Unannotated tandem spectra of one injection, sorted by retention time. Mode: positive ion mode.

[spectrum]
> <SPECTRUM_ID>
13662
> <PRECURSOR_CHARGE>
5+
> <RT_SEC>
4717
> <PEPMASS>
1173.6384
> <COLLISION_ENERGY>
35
1303.3268  4
1867.9374  5
1870.1915  6
1904.9656  7
1911.7902  3
1915.8639  4
1917.9036  8
1919.9374  5
1926.3259  14
1931.8334  9
1935.9094  6
1937.3236  3
1938.1388  68
1942.2084  6
1944.0526  7
1948.6476  4
1952.6061  13
1953.3632  3
1954.7706  11
1956.0731  13
1963.5114  4
1967.4797  14
1974.9519  66
1978.9211  3
1982.1437  6
1983.7288  11
1984.6781  8
1985.6483  22
1986.8015  19
1988.7126  21
1992.3044  3
1995.0919  24
1995.8538  3
1996.6530  10
1997.7350  100
1999.2433  8

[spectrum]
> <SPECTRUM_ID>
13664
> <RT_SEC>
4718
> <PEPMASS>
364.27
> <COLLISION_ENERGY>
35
105.0072  17
106.9484  37
121.1510  20
130.9975  35
133.0762  7
137.0674  68
138.9222  22
141.0684  18
155.1258  30
175.0908  17
215.0010  35
225.2671  19
260.7582  16
277.2795  8
279.1869  12
305.0565  53
306.0489  14
323.1694  18
335.1066  19
346.0760  86
347.1657  100
354.9182  17
361.1414  8

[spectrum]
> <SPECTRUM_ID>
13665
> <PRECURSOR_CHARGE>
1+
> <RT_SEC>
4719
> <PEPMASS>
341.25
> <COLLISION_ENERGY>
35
146.9159  3
231.1382  4
242.8333  2
247.2468  7
256.2433  2
271.0497  4
305.2991  3
323.2431  100

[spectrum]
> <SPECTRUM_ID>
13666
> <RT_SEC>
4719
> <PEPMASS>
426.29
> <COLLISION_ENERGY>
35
244.9191  68
384.3143  90
385.2591  100
408.1530  53

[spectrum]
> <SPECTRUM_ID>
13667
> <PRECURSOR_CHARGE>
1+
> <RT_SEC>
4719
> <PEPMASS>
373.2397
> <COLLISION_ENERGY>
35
117.0761  6
131.0234  6
169.1449  2
173.1084  6
186.9676  7
209.1764  4
211.1538  5
214.8591  7
243.2644  6
245.2979  2
250.9816  5
257.3079  3
261.1150  11
267.2191  4
279.3314  40
281.3094  19
297.1263  5
299.0644  4
301.1635  4
314.7914  3
324.3596  6
327.2560  5
328.9341  3
330.2802  3
337.2586  9
339.3590  4
342.0298  12
343.0984  3
353.2639  4
355.2999  100
356.1328  6
364.3284  5

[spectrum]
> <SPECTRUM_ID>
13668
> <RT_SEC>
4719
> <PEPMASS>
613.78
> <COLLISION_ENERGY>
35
175.7909  22
241.1384  4
270.9218  12
279.3100  7
299.1976  11
321.8389  8
353.0525  4
363.3564  8
369.0961  5
404.8424  12
412.7700  4
456.1328  25
457.0753  11
488.8823  4
537.2726  3
538.5764  7
540.5007  10
567.0095  11
577.5362  17
581.7924  15
584.3887  28
595.3207  60
596.3238  100

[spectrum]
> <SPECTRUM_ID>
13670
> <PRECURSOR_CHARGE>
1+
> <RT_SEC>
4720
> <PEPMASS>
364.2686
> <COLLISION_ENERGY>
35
106.8853  9
122.8775  4
133.0942  11
140.9079  4
146.9904  10
150.9194  6
152.9419  8
155.1982  3
157.1609  11
161.2086  4
165.0870  4
181.1970  3
185.2071  7
186.2125  3
193.1909  13
199.0509  11
201.0730  4
203.0326  35
217.2278  6
245.0260  10
259.0797  4
272.9160  3
275.2148  7
277.1254  12
279.9127  5
282.8757  6
297.1746  14
299.3031  5
305.1288  55
327.9190  5
329.2252  14
333.2722  4
336.2778  7
346.2302  100
347.1878  74
355.1300  3

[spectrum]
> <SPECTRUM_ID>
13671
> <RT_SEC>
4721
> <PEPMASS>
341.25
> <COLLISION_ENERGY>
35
187.0301  3
299.2953  3
323.3745  100

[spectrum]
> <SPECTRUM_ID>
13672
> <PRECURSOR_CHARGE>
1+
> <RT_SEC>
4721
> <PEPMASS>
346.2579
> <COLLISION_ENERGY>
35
120.9227  4
138.9464  12
141.0660  3
145.0557  7
146.0416  3
147.1267  4
153.9103  3
165.1205  7
168.9709  8
175.0016  5
177.0833  12
181.0439  4
187.0785  7
193.0231  18
199.1469  5
205.2269  5
207.1755  10
213.0321  9
223.2057  9
225.8447  6
229.2325  14
233.0780  4
235.2561  13
239.0920  5
241.2402  7
263.1828  6
275.1531  48
279.1627  17
293.2748  36
296.2828  6
301.3090  5
310.2269  46
311.1834  30
315.0466  41
328.2969  100
329.1641  8

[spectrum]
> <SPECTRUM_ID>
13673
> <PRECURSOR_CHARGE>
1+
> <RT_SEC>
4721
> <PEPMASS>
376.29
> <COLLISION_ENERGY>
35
120.9592  3
153.0394  3
159.0307  8
181.0813  5
191.1430  5
203.2479  10
211.1072  6
226.9519  9
246.1098  9
282.2523  6
283.9869  5
308.7566  3
316.7361  12
340.3688  13
341.3470  67
345.3033  7
346.2867  8
359.1803  100

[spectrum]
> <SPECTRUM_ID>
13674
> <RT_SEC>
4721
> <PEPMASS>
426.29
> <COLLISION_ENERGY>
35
125.1072  7
142.8890  4
159.0945  3
173.1274  5
201.0009  9
231.0162  13
281.0891  16
282.0564  6
309.1322  3
314.0926  6
340.2233  15
341.3825  27
373.3805  6
377.2427  25
380.3159  3
390.3051  3
391.0993  18
395.2772  10
396.1385  3
407.3936  48
408.2660  100
409.4480  62
410.2224  4

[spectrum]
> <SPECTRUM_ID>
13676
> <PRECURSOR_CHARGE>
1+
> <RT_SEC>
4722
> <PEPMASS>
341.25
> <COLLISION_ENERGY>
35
108.9207  2
121.0225  2
149.1276  3
161.1931  2
172.9897  2
211.1512  2
299.1346  2
305.2257  2
323.3059  100

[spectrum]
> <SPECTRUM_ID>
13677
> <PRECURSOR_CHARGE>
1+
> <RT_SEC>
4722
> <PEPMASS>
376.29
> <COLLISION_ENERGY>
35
123.0817  5
137.0086  7
142.8903  9
153.1438  4
169.0300  2
170.0177  2
179.0068  3
180.0409  3
196.9527  10
236.2008  4
243.1202  4
262.1228  4
265.2846  9
280.1074  2
285.8914  3
309.1308  6
312.7499  3
318.0870  3
320.7087  4
327.1219  5
333.8663  7
338.8699  9
341.2866  100
342.1186  2
345.2074  2
358.7954  78
366.8511  4

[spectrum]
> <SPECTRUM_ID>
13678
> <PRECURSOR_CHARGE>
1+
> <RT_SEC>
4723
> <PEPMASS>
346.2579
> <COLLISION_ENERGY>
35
112.9915  3
127.0716  4
137.9187  4
140.9299  5
149.1412  4
166.9425  4
173.1794  5
174.8088  7
190.9417  8
193.2360  3
197.1207  10
199.1747  8
211.1836  11
212.9946  6
215.1618  12
224.9635  3
227.1832  8
230.1773  6
235.2559  10
251.0965  9
256.8016  3
261.3102  7
267.3147  5
275.3428  39
279.1907  9
287.7232  4
293.2372  38
296.9423  7
300.2724  3
301.0076  6
304.9672  18
310.2146  13
310.9693  13
315.1467  5
328.3421  100
329.1731  36

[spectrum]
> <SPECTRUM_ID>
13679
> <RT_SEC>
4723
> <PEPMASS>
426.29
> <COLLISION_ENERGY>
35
185.1580  8
219.1004  3
262.8664  5
297.0403  5
351.2099  5
366.2577  41
367.2186  5
368.2919  10
377.2308  8
380.3887  5
385.3757  4
390.9171  10
407.9298  100
409.2868  5
411.2928  16

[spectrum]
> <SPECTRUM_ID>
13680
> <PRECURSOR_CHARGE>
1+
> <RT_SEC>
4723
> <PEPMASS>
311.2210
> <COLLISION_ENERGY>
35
143.0661  3
197.2177  2
209.1973  2
213.0597  3
227.0152  4
235.2405  4
239.0880  2
253.1877  8
275.2301  22
283.0754  2
293.2631  100

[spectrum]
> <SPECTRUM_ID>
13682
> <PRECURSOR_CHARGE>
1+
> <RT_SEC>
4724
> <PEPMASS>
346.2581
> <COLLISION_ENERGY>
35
140.9654  11
156.9570  12
164.9824  7
169.0897  7
182.9926  7
191.2120  10
192.7700  43
198.9482  11
201.1637  6
209.1392  29
210.9400  20
237.0707  4
241.2642  11
247.2978  13
279.0049  100
295.2902  22
303.2098  34
309.8610  18
311.1776  69
328.2325  84
329.0782  75
335.3136  17

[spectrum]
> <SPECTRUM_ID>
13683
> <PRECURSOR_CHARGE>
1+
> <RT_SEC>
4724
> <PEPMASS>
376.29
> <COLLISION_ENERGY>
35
124.9835  4
141.1776  2
163.1236  4
181.1466  21
184.8582  9
189.0415  9
228.8178  6
241.2254  3
255.1067  4
287.3012  3
291.3403  7
309.2232  5
311.0986  6
313.3749  9
316.2141  5
323.1055  6
327.1250  19
340.3868  12
341.3379  100
348.2735  3
353.7861  5
359.3376  50
367.6516  11
371.3653  6

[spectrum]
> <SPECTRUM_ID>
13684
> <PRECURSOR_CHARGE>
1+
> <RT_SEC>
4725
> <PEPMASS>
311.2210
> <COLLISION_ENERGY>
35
120.9091  2
142.9260  4
167.1007  2
197.1797  7
200.8758  3
213.0528  15
221.1250  3
239.0536  3
251.3024  3
253.0943  6
257.1740  3
270.0029  5
275.2093  19
283.3081  7
293.1834  100

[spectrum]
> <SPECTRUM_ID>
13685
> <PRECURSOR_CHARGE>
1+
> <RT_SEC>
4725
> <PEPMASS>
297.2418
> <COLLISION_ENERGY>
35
170.9746  5
182.9615  3
196.9039  12
211.0829  6
221.2184  5
239.0604  8
250.9272  2
256.1343  3
261.3159  5
279.3234  100
288.7887  6

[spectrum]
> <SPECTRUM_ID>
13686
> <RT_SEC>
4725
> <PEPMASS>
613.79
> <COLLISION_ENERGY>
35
206.9627  14
266.2424  37
305.3232  25
419.0969  10
425.3431  22
437.3085  12
447.7052  9
481.7480  9
499.4492  26
508.2315  16
547.3389  6
555.2054  5
595.5504  51
596.3819  100

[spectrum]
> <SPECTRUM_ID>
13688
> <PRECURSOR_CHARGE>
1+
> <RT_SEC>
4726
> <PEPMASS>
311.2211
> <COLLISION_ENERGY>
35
164.9935  2
167.1119  4
181.0806  4
185.1598  2
197.1538  3
211.1852  2
225.2839  2
233.1594  2
251.0302  2
252.9650  3
275.2441  9
293.1689  100

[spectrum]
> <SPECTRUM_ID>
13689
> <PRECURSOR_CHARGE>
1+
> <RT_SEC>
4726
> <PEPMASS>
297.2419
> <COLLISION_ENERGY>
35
138.9477  3
165.1064  3
166.9085  3
169.1089  2
196.9063  4
221.0071  3
239.0103  7
243.2297  9
261.2592  8
279.2089  100

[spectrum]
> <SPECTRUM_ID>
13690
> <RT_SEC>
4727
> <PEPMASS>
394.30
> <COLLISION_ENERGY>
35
151.9691  26
160.9619  100
215.0623  96
223.2743  83
226.0760  21
254.9514  88
281.0645  96
284.3323  41
341.3170  58
362.9449  26
376.8924  32

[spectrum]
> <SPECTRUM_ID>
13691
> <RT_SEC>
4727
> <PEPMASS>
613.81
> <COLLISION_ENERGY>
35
211.2076  11
225.0001  16
326.4013  21
345.1039  15
370.2093  8
385.3335  10
427.1682  22
480.1926  12
490.1501  21
504.7872  6
523.0855  12
525.9872  10
550.7425  20
553.1079  19
569.0140  41
573.6182  37
595.1378  43
596.2458  100

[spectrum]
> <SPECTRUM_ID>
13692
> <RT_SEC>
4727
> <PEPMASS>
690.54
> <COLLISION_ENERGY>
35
434.7117  24
648.1840  26
672.3637  100
687.6852  33

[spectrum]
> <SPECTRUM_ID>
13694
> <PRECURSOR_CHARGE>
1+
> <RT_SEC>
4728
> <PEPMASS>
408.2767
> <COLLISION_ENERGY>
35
244.1569  20
259.0453  6
265.2862  43
283.2560  27
286.8967  7
320.2114  21
323.1978  100
325.1954  20
337.3571  8
341.1382  23
355.1782  21
367.2007  14
373.2639  15
376.9859  37
381.3029  16
390.4358  55

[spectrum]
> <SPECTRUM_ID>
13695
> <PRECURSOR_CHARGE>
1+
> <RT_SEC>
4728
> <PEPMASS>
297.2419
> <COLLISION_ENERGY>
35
162.9313  2
197.0917  2
237.1581  2
238.9705  13
261.2227  4
279.2333  100

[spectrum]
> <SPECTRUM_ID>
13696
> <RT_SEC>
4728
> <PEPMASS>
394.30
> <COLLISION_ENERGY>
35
178.0189  14
179.1844  13
229.0514  6
232.1796  11
243.1243  11
251.1844  6
266.0547  5
267.1966  6
282.2987  4
291.8944  4
296.0552  8
309.7123  2
328.1621  15
339.1948  7
341.1803  18
345.2756  9
346.7800  21
352.8453  4
356.2522  6
358.7404  3
376.3278  100
377.3597  70
392.6717  13

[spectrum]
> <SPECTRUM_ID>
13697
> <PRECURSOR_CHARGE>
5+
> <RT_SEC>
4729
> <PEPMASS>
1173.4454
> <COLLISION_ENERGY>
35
1813.4392  3
1824.2428  9
1834.9921  7
1877.5223  4
1880.6625  7
1884.3776  12
1889.5408  5
1891.4706  19
1894.5348  46
1899.9172  8
1903.5760  8
1911.3278  8
1918.1337  6
1925.5247  10
1937.0870  13
1944.8661  11
1954.0089  17
1965.2043  3
1966.4227  4
1968.7035  4
1969.6989  39
1970.9690  20
1974.3909  36
1976.6149  28
1979.6107  15
1980.5106  10
1981.4686  6
1983.9161  4
1985.6449  8
1987.4865  7
1988.9205  4
1992.5452  23
1994.1405  100
1995.0846  6
1996.1672  6
1998.9071  4

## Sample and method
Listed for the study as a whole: food metagenome, blank sample
MS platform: LTQ-FT (Thermo Fisher Scientific)
This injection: organism: food metagenome; food: Liquid milk
Project: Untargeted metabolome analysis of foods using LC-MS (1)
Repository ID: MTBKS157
